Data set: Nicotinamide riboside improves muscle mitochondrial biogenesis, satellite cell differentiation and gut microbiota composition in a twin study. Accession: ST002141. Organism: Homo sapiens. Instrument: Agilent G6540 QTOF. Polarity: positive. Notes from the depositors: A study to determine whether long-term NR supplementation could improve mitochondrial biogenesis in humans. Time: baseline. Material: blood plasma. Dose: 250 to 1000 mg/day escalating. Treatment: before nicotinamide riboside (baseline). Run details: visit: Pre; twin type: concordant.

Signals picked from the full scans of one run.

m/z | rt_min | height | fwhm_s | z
649.249 | 0.64 | 2.4e3 | 4 | 1
181.072 | 0.65 | 4.0e4 | 4 | 1
228.233 | 0.65 | 1.1e4 | 3 | 1
874.668 | 0.65 | 7.3e3 | 2 | 1
876.682 | 0.65 | 7.0e3 | 2 | 1
872.651 | 0.65 | 6.3e3 | 2 | 1
878.698 | 0.65 | 5.6e3 | 2 | -
184.206 | 0.65 | 3.5e3 | 4 | -
169.096 | 0.65 | 2.5e3 | 4 | -
792.592 | 0.66 | 4.0e5 | 2 | 1
818.608 | 0.66 | 2.9e5 | 2 | 1
790.577 | 0.66 | 2.1e5 | 2 | 1
816.591 | 0.66 | 6.7e4 | 2 | 1
854.570 | 0.66 | 5.1e4 | 2 | 1
848.649 | 0.66 | 1.5e4 | 4 | 1
846.634 | 0.66 | 1.5e4 | 2 | 1
860.615 | 0.66 | 1.3e4 | 2 | 1
858.601 | 0.66 | 1.3e4 | 2 | 1
850.666 | 0.66 | 1.2e4 | 2 | 1
862.631 | 0.66 | 1.1e4 | 2 | 1
844.620 | 0.66 | 8.4e3 | 2 | -
842.605 | 0.66 | 4.2e3 | 2 | -
878.569 | 0.66 | 3.5e3 | 2 | -
834.604 | 0.67 | 1.0e6 | 2 | 1
794.608 | 0.67 | 5.8e5 | 2 | 1
766.578 | 0.67 | 4.5e5 | 2 | 1
768.592 | 0.67 | 3.2e5 | 2 | 1
832.589 | 0.67 | 3.0e5 | 2 | 1
830.572 | 0.67 | 7.8e4 | 2 | 1
764.561 | 0.67 | 5.1e4 | 2 | 1
130.159 | 0.67 | 3.5e4 | 2 | 1
441.168 | 0.67 | 9.0e3 | 2 | -
828.555 | 0.67 | 8.2e3 | 2 | -
170.154 | 0.67 | 4.2e3 | 4 | -
1585.176 | 0.67 | 3.8e3 | 2 | -
806.573 | 0.68 | 3.0e6 | 2 | 1
810.604 | 0.68 | 1.7e6 | 2 | 1
808.587 | 0.68 | 1.6e6 | 2 | 1
1588.141 | 0.68 | 1.4e5 | 2 | 1
804.558 | 0.68 | 7.4e4 | 2 | 1
1575.164 | 0.68 | 2.0e4 | 4 | 1
1550.154 | 0.68 | 1.6e4 | 2 | 1
1549.152 | 0.68 | 1.0e4 | 3 | -
782.572 | 0.69 | 3.0e6 | 2 | 1
784.586 | 0.69 | 1.6e6 | 3 | 1
786.602 | 0.69 | 1.4e6 | 3 | 1
780.557 | 0.69 | 7.2e5 | 2 | 1
1564.136 | 0.69 | 1.5e5 | 2 | 1
742.576 | 0.69 | 5.3e4 | 2 | 1
1562.120 | 0.69 | 3.3e4 | 2 | 1
778.541 | 0.69 | 2.7e4 | 2 | 1
426.358 | 0.69 | 2.3e4 | 2 | 1
1526.144 | 0.69 | 8.9e3 | 2 | 1
125.000 | 0.69 | 4.9e3 | 4 | -
1524.135 | 0.69 | 4.8e3 | 2 | 1
428.372 | 0.69 | 4.6e3 | 2 | -
740.559 | 0.69 | 2.7e3 | 3 | -
758.571 | 0.70 | 5.5e6 | 3 | 1
756.556 | 0.70 | 3.1e5 | 2 | 1
1516.136 | 0.70 | 2.6e5 | 2 | 1
1540.135 | 0.70 | 1.5e5 | 2 | 1
772.587 | 0.70 | 7.3e4 | 2 | 1
754.540 | 0.70 | 3.7e4 | 2 | 1
1514.117 | 0.70 | 3.0e4 | 2 | 1
184.074 | 0.70 | 2.6e4 | 4 | 1
1502.132 | 0.70 | 7.2e3 | 2 | -
1532.158 | 0.70 | 6.3e3 | 2 | -
1504.139 | 0.70 | 6.2e3 | 2 | -
1501.135 | 0.70 | 2.9e3 | 2 | -
716.559 | 0.70 | 2.8e3 | 3 | 1
719.575 | 0.70 | 2.4e3 | 4 | -
732.555 | 0.71 | 2.3e5 | 2 | 1
730.539 | 0.71 | 1.2e5 | 2 | 1
195.123 | 0.71 | 4.2e4 | 2 | 1
706.538 | 0.71 | 2.9e4 | 2 | 1
400.342 | 0.71 | 2.3e4 | 2 | 1
1490.116 | 0.71 | 2.2e4 | 2 | 1
326.233 | 0.71 | 1.9e4 | 2 | 1
704.523 | 0.71 | 1.4e4 | 2 | 1
398.327 | 0.71 | 1.4e4 | 2 | 1
1488.102 | 0.71 | 1.1e4 | 2 | 1
1512.106 | 0.71 | 7.1e3 | 2 | 1
212.149 | 0.71 | 5.5e3 | 3 | -
123.055 | 0.71 | 5.2e3 | 4 | -
344.228 | 0.71 | 3.9e3 | 2 | -
432.280 | 0.71 | 3.2e3 | 2 | -
721.561 | 0.71 | 2.6e3 | 2 | -
370.296 | 0.72 | 6.6e4 | 2 | 1
185.129 | 0.72 | 4.2e4 | 2 | 1
358.295 | 0.72 | 2.2e4 | 2 | 1
372.311 | 0.72 | 2.0e4 | 2 | 1
776.561 | 0.72 | 1.1e4 | 3 | 1
151.097 | 0.72 | 1.0e4 | 3 | -
392.280 | 0.72 | 7.3e3 | 2 | -
122.097 | 0.72 | 6.9e3 | 13 | -
1508.105 | 0.72 | 6.0e3 | 2 | 1
394.295 | 0.72 | 5.9e3 | 2 | -
678.507 | 0.72 | 5.5e3 | 2 | 1
316.212 | 0.72 | 4.7e3 | 2 | -
1534.124 | 0.72 | 4.7e3 | 2 | 1
168.124 | 0.72 | 4.2e3 | 2 | -
1507.098 | 0.72 | 3.8e3 | 2 | -
396.311 | 0.72 | 3.2e3 | 3 | -
1511.118 | 0.72 | 3.0e3 | 2 | -
585.272 | 0.73 | 4.8e4 | 2 | 1
750.543 | 0.73 | 3.2e4 | 2 | 1
368.280 | 0.73 | 2.6e4 | 3 | 1
724.528 | 0.73 | 1.8e4 | 3 | 1
749.533 | 0.73 | 1.3e4 | 2 | -
407.138 | 0.73 | 8.2e3 | 2 | -
1342.833 | 0.73 | 7.0e3 | 2 | 1
1366.832 | 0.73 | 3.4e3 | 2 | -
800.589 | 0.73 | 2.7e3 | 5 | -
826.595 | 0.73 | 2.4e3 | 2 | 1
184.170 | 0.74 | 2.1e4 | 2 | -
356.280 | 0.74 | 1.2e4 | 4 | 1
464.387 | 0.74 | 8.5e3 | 2 | 1
726.541 | 0.74 | 7.0e3 | 3 | 1
722.514 | 0.74 | 4.8e3 | 2 | 1
174.149 | 0.74 | 4.1e3 | 2 | -
142.159 | 0.74 | 3.0e3 | 2 | -
599.392 | 0.74 | 2.9e3 | 3 | -
1550.122 | 0.74 | 2.5e3 | 3 | 1
344.280 | 0.75 | 4.7e4 | 2 | 1
764.525 | 0.75 | 2.5e4 | 2 | -
366.265 | 0.75 | 7.3e3 | 3 | 1
136.112 | 0.75 | 4.0e3 | 15 | -
624.323 | 0.75 | 3.3e3 | 2 | -
213.100 | 0.75 | 2.8e3 | 6 | -
342.266 | 0.76 | 6.5e4 | 3 | 1
774.570 | 0.76 | 1.3e4 | 2 | 1
740.525 | 0.76 | 8.3e3 | 3 | 1
790.581 | 0.76 | 4.4e3 | 4 | -
394.353 | 0.76 | 4.3e3 | 155 | -
238.064 | 0.76 | 4.0e3 | 2 | -
294.089 | 0.76 | 3.0e3 | 2 | -
700.529 | 0.76 | 2.5e3 | 2 | -
114.092 | 0.77 | 1.1e4 | 9 | -
138.129 | 0.77 | 5.4e3 | 2 | -
358.285 | 0.77 | 3.7e3 | 3 | -
424.363 | 0.77 | 3.0e3 | 151 | 1
139.051 | 0.78 | 9.3e3 | 3 | -
125.108 | 0.78 | 3.0e3 | 7 | -
796.527 | 0.78 | 2.9e3 | 7 | 1
338.342 | 0.80 | 1.3e4 | 34 | 1
284.295 | 0.81 | 3.1e3 | 19 | -
316.249 | 0.82 | 1.8e5 | 4 | 1
153.066 | 0.82 | 1.4e5 | 4 | 1
328.249 | 0.82 | 6.0e4 | 3 | 1
140.144 | 0.83 | 2.0e4 | 3 | 1
144.982 | 0.83 | 8.9e3 | 18 | 1
146.081 | 0.83 | 6.1e3 | 3 | -
136.039 | 0.84 | 1.1e4 | 2 | -
338.233 | 0.84 | 4.4e3 | 4 | 1
86.060 | 0.84 | 3.2e3 | 2 | -
174.149 | 0.86 | 5.5e4 | 2 | 1
284.171 | 0.86 | 2.0e4 | 2 | -
267.144 | 0.86 | 1.2e4 | 2 | 1
183.113 | 0.86 | 6.8e3 | 3 | -
633.256 | 0.86 | 6.2e3 | 5 | 1
490.353 | 0.86 | 4.2e3 | 4 | 1
198.128 | 0.86 | 3.2e3 | 37 | -
103.955 | 0.86 | 2.8e3 | 18 | -
682.364 | 0.86 | 2.7e3 | 4 | 1
314.233 | 0.87 | 9.9e4 | 4 | 1
190.145 | 0.87 | 4.3e3 | 3 | 1
172.133 | 0.87 | 2.6e3 | 3 | -
223.118 | 0.87 | 2.5e3 | 2 | -
124.112 | 0.88 | 3.9e3 | 4 | -
228.196 | 0.88 | 3.7e3 | 18 | -
336.064 | 0.89 | 2.0e4 | 3 | 1
601.266 | 0.89 | 1.1e4 | 4 | 1
158.154 | 0.89 | 3.4e3 | 18 | -
184.170 | 0.90 | 9.8e4 | 3 | 1
312.217 | 0.90 | 2.4e4 | 3 | 1
160.097 | 0.90 | 1.2e4 | 3 | 1
146.082 | 0.90 | 7.3e3 | 2 | -
442.352 | 0.90 | 4.9e3 | 4 | 1
435.235 | 0.90 | 2.7e3 | 4 | 1
299.140 | 0.90 | 2.5e3 | 4 | -
156.138 | 0.92 | 6.7e3 | 2 | -
805.621 | 0.92 | 4.0e3 | 4 | -
663.454 | 0.92 | 2.5e3 | 19 | -
811.669 | 0.93 | 4.8e4 | 5 | 1
813.683 | 0.93 | 2.4e4 | 5 | 1
809.653 | 0.93 | 9.0e3 | 5 | 1
121.051 | 0.93 | 6.8e3 | 17 | 1
416.336 | 0.93 | 4.1e3 | 3 | 1
288.217 | 0.94 | 1.5e5 | 3 | 1
785.653 | 0.94 | 2.2e4 | 5 | 1
922.010 | 0.94 | 9.0e3 | 19 | -
783.634 | 0.94 | 5.8e3 | 5 | -
799.669 | 0.94 | 4.8e3 | 5 | 1
414.321 | 0.94 | 4.7e3 | 3 | 1
807.630 | 0.94 | 3.3e3 | 5 | -
310.202 | 0.95 | 8.4e4 | 4 | 1
190.144 | 0.95 | 4.4e3 | 3 | -
150.058 | 0.96 | 1.6e4 | 2 | 1
86.060 | 0.96 | 7.0e3 | 2 | -
759.631 | 0.96 | 6.2e3 | 5 | -
276.198 | 0.96 | 4.8e3 | 4 | 1
125.107 | 0.96 | 2.7e3 | 9 | -
172.133 | 0.96 | 2.7e3 | 2 | -
757.622 | 0.97 | 1.2e4 | 5 | -
116.107 | 0.97 | 7.2e3 | 3 | -
412.305 | 0.97 | 3.8e3 | 3 | 1
666.334 | 0.98 | 2.2e4 | 3 | 1
202.181 | 0.98 | 3.4e3 | 4 | -
342.184 | 0.98 | 3.2e3 | 3 | 2
727.575 | 0.99 | 1.1e4 | 5 | 1
274.184 | 0.99 | 5.9e3 | 3 | 1
199.109 | 0.99 | 4.7e3 | 2 | -
301.119 | 0.99 | 3.4e3 | 14 | -
729.591 | 1.00 | 6.3e4 | 4 | 1
731.604 | 1.00 | 2.4e4 | 4 | 1
388.305 | 1.00 | 9.6e3 | 3 | 1
343.294 | 1.00 | 2.7e3 | 4 | 1
386.290 | 1.01 | 9.6e3 | 4 | 1
717.590 | 1.01 | 4.9e3 | 5 | 1
725.557 | 1.02 | 3.5e3 | 7 | 1
715.575 | 1.02 | 3.4e3 | 5 | 1
703.576 | 1.04 | 2.2e5 | 5 | 1
384.275 | 1.04 | 2.4e3 | 4 | 1
286.202 | 1.05 | 2.2e5 | 4 | 1
701.561 | 1.05 | 1.5e5 | 6 | 1
61.040 | 1.05 | 3.1e4 | 3 | -
121.072 | 1.05 | 7.6e3 | 2 | -
1404.125 | 1.05 | 2.6e3 | 4 | 1
274.201 | 1.05 | 2.5e3 | 4 | 1
689.559 | 1.07 | 1.7e4 | 5 | 1
184.074 | 1.07 | 3.8e3 | 6 | -
418.207 | 1.07 | 2.6e3 | 3 | -
675.544 | 1.09 | 6.5e4 | 4 | 1
673.528 | 1.10 | 2.1e4 | 4 | 1
360.274 | 1.11 | 1.0e4 | 3 | 1
220.118 | 1.12 | 1.7e4 | 2 | 1
142.123 | 1.12 | 4.6e3 | 6 | -
661.528 | 1.12 | 2.8e3 | 4 | 1
647.512 | 1.13 | 6.6e3 | 4 | 1
358.259 | 1.13 | 3.5e3 | 4 | 1
120.065 | 1.14 | 1.1e4 | 4 | -
284.186 | 1.14 | 3.0e3 | 4 | 1
139.050 | 1.15 | 1.2e4 | 3 | 1
272.187 | 1.15 | 2.5e3 | 4 | -
146.980 | 1.16 | 3.8e3 | 17 | -
260.186 | 1.17 | 3.8e4 | 3 | 1
192.160 | 1.17 | 2.0e4 | 3 | -
508.376 | 1.17 | 6.4e3 | 4 | 1
103.955 | 1.17 | 3.1e3 | 16 | -
468.389 | 1.17 | 2.7e3 | 50 | -
408.368 | 1.18 | 2.9e3 | 40 | -
550.385 | 1.18 | 2.5e3 | 4 | 1
144.982 | 1.19 | 8.0e3 | 16 | -
438.379 | 1.19 | 4.8e3 | 155 | -
568.340 | 1.20 | 2.6e4 | 4 | 1
506.360 | 1.20 | 6.6e3 | 4 | 1
544.340 | 1.21 | 8.2e4 | 3 | 1
162.076 | 1.21 | 3.5e3 | 3 | -
494.359 | 1.21 | 2.9e3 | 4 | 1
546.354 | 1.22 | 2.5e4 | 4 | 1
548.368 | 1.22 | 3.6e3 | 4 | 1
1067.703 | 1.22 | 3.0e3 | 3 | 1
524.372 | 1.23 | 2.5e5 | 4 | 1
1047.733 | 1.23 | 5.0e3 | 2 | 1
1003.707 | 1.23 | 2.5e3 | 3 | 1
480.345 | 1.24 | 6.5e4 | 4 | 1
1045.717 | 1.24 | 6.0e3 | 3 | 1
1001.691 | 1.24 | 2.8e3 | 2 | 1
522.356 | 1.25 | 2.3e5 | 4 | 1
542.324 | 1.25 | 1.4e4 | 4 | 1
1043.701 | 1.25 | 4.2e3 | 4 | 1
592.469 | 1.26 | 3.6e3 | 4 | 1
510.356 | 1.27 | 1.5e4 | 4 | 1
1041.683 | 1.27 | 5.3e3 | 6 | 1
118.123 | 1.27 | 3.8e3 | 3 | -
520.341 | 1.28 | 3.6e5 | 3 | 1
1015.672 | 1.29 | 2.8e4 | 3 | 1
552.401 | 1.29 | 5.6e3 | 3 | 1
496.341 | 1.30 | 1.0e6 | 3 | 1
991.673 | 1.30 | 6.5e4 | 3 | 1
332.243 | 1.30 | 3.2e4 | 3 | 1
184.074 | 1.30 | 1.8e4 | 4 | -
534.295 | 1.30 | 3.7e3 | 4 | 1
478.329 | 1.30 | 3.5e3 | 4 | 1
1063.672 | 1.31 | 1.9e4 | 3 | 1
550.387 | 1.31 | 1.8e4 | 4 | 1
518.323 | 1.31 | 1.2e4 | 4 | 1
572.369 | 1.31 | 7.7e3 | 4 | 1
568.341 | 1.32 | 2.2e5 | 3 | 1
538.387 | 1.32 | 4.6e3 | 3 | 1
590.322 | 1.32 | 2.6e3 | 3 | 1
494.324 | 1.33 | 2.5e4 | 4 | 1
1039.672 | 1.33 | 1.5e4 | 3 | 1
550.385 | 1.33 | 1.4e4 | 6 | 1
1019.703 | 1.33 | 9.8e3 | 3 | 1
1111.671 | 1.33 | 7.1e3 | 2 | 1
272.186 | 1.33 | 3.3e3 | 3 | -
570.457 | 1.33 | 2.5e3 | 155 | -
544.341 | 1.34 | 4.4e5 | 3 | 1
548.369 | 1.34 | 1.4e4 | 5 | 1
1087.672 | 1.34 | 7.7e3 | 3 | 1
1091.701 | 1.34 | 6.6e3 | 3 | 1
536.371 | 1.34 | 3.0e3 | 5 | 1
566.321 | 1.34 | 2.8e3 | 3 | 1
1067.704 | 1.35 | 2.6e4 | 4 | 1
482.325 | 1.35 | 5.3e3 | 4 | 1
114.066 | 1.36 | 2.5e6 | 4 | 1
227.126 | 1.36 | 1.3e6 | 3 | 1
546.355 | 1.36 | 9.5e4 | 5 | 1
1047.734 | 1.36 | 4.0e4 | 4 | 1
86.071 | 1.36 | 1.2e4 | 4 | 1
59.060 | 1.36 | 2.9e3 | 4 | -
506.361 | 1.36 | 2.4e3 | 4 | 1
524.372 | 1.37 | 1.1e6 | 4 | 1
1045.721 | 1.38 | 6.5e4 | 4 | 1
1065.688 | 1.38 | 1.3e4 | 4 | 1
289.047 | 1.38 | 1.3e4 | 6 | 1
158.154 | 1.38 | 4.6e3 | 4 | 1
522.357 | 1.39 | 1.5e6 | 4 | 1
542.325 | 1.39 | 8.3e4 | 4 | 1
246.171 | 1.39 | 4.5e4 | 4 | 1
158.104 | 1.39 | 3.7e3 | 6 | -
1043.705 | 1.41 | 6.9e4 | 4 | 1
1063.672 | 1.41 | 1.0e4 | 4 | 1
1031.703 | 1.41 | 7.4e3 | 3 | 1
510.357 | 1.42 | 1.1e5 | 4 | 1
1041.689 | 1.42 | 9.1e4 | 3 | 1
468.309 | 1.42 | 1.7e4 | 4 | 1
280.155 | 1.42 | 8.9e3 | 3 | 1
1061.656 | 1.42 | 6.1e3 | 2 | 1
585.271 | 1.42 | 3.5e3 | 3 | 1
682.327 | 1.42 | 2.9e3 | 3 | -
520.341 | 1.43 | 2.4e6 | 3 | 1
1039.676 | 1.43 | 1.4e5 | 2 | 1
1029.691 | 1.43 | 1.1e4 | 3 | 1
502.330 | 1.43 | 3.2e3 | 4 | 1
558.297 | 1.43 | 2.6e3 | 4 | 1
281.106 | 1.44 | 2.1e4 | 4 | 1
1037.656 | 1.44 | 5.6e3 | 4 | 1
1027.698 | 1.44 | 3.0e3 | 4 | -
1535.007 | 1.44 | 2.9e3 | 2 | 1
1015.676 | 1.45 | 3.6e5 | 3 | 1
1511.006 | 1.45 | 6.9e3 | 3 | 1
776.438 | 1.45 | 3.7e3 | 3 | -
496.341 | 1.46 | 6.2e6 | 4 | 1
991.675 | 1.46 | 8.0e5 | 3 | 1
508.375 | 1.46 | 3.2e4 | 4 | 1
184.074 | 1.46 | 2.1e4 | 5 | 1
1487.004 | 1.46 | 1.0e4 | 3 | 1
1003.704 | 1.46 | 7.4e3 | 3 | 1
125.000 | 1.46 | 6.2e3 | 5 | -
479.331 | 1.46 | 2.7e3 | 6 | -
166.063 | 1.46 | 2.6e3 | 5 | -
478.329 | 1.47 | 1.0e4 | 4 | 1
258.110 | 1.47 | 2.5e3 | 5 | -
518.323 | 1.48 | 5.3e4 | 5 | 1
1013.656 | 1.48 | 1.5e4 | 4 | 1
534.296 | 1.48 | 6.9e3 | 6 | 1
989.657 | 1.49 | 3.8e4 | 4 | 1
494.325 | 1.50 | 2.6e5 | 4 | 1
977.661 | 1.50 | 8.4e3 | 2 | 1
516.307 | 1.50 | 2.5e3 | 4 | 1
482.326 | 1.51 | 9.3e4 | 4 | 1
202.180 | 1.51 | 1.9e4 | 3 | 1
640.318 | 1.52 | 2.7e3 | 4 | 1
482.358 | 1.53 | 8.9e4 | 3 | 1
319.166 | 1.53 | 1.0e4 | 4 | 1
137.046 | 1.54 | 6.0e4 | 3 | 1
266.139 | 1.54 | 7.8e3 | 4 | 1
250.105 | 1.54 | 4.2e3 | 3 | -
286.104 | 1.54 | 2.7e3 | 4 | 1
247.145 | 1.57 | 7.7e5 | 4 | 1
468.309 | 1.57 | 1.2e5 | 4 | 1
188.071 | 1.57 | 5.7e4 | 4 | 1
60.080 | 1.57 | 1.6e4 | 4 | -
146.060 | 1.57 | 8.2e3 | 3 | 1
493.282 | 1.57 | 5.3e3 | 2 | -
144.081 | 1.57 | 4.4e3 | 4 | 1
143.073 | 1.57 | 3.9e3 | 4 | -
118.065 | 1.57 | 2.8e3 | 4 | -
963.642 | 1.57 | 2.6e3 | 4 | 1
490.291 | 1.58 | 4.0e3 | 4 | 1
244.155 | 1.59 | 6.0e3 | 4 | 1
151.144 | 1.64 | 4.6e4 | 2 | 1
76.076 | 1.64 | 3.2e4 | 3 | 1
166.072 | 1.64 | 1.0e4 | 3 | 1
258.109 | 1.65 | 2.6e3 | 4 | -
304.212 | 1.68 | 4.4e4 | 4 | 1
466.329 | 1.68 | 2.4e3 | 4 | 1
143.118 | 1.70 | 3.2e3 | 5 | -
232.155 | 1.72 | 8.4e4 | 4 | 1
181.053 | 1.72 | 6.2e3 | 3 | 1
464.313 | 1.72 | 3.0e3 | 4 | -
526.293 | 1.73 | 5.5e3 | 4 | 1
338.342 | 1.75 | 5.3e3 | 95 | -
502.293 | 1.76 | 4.9e3 | 4 | 1
160.076 | 1.77 | 1.8e4 | 3 | 1
177.102 | 1.78 | 1.7e4 | 4 | 1
438.299 | 1.80 | 3.9e3 | 4 | 1
540.365 | 1.80 | 3.6e3 | 5 | 1
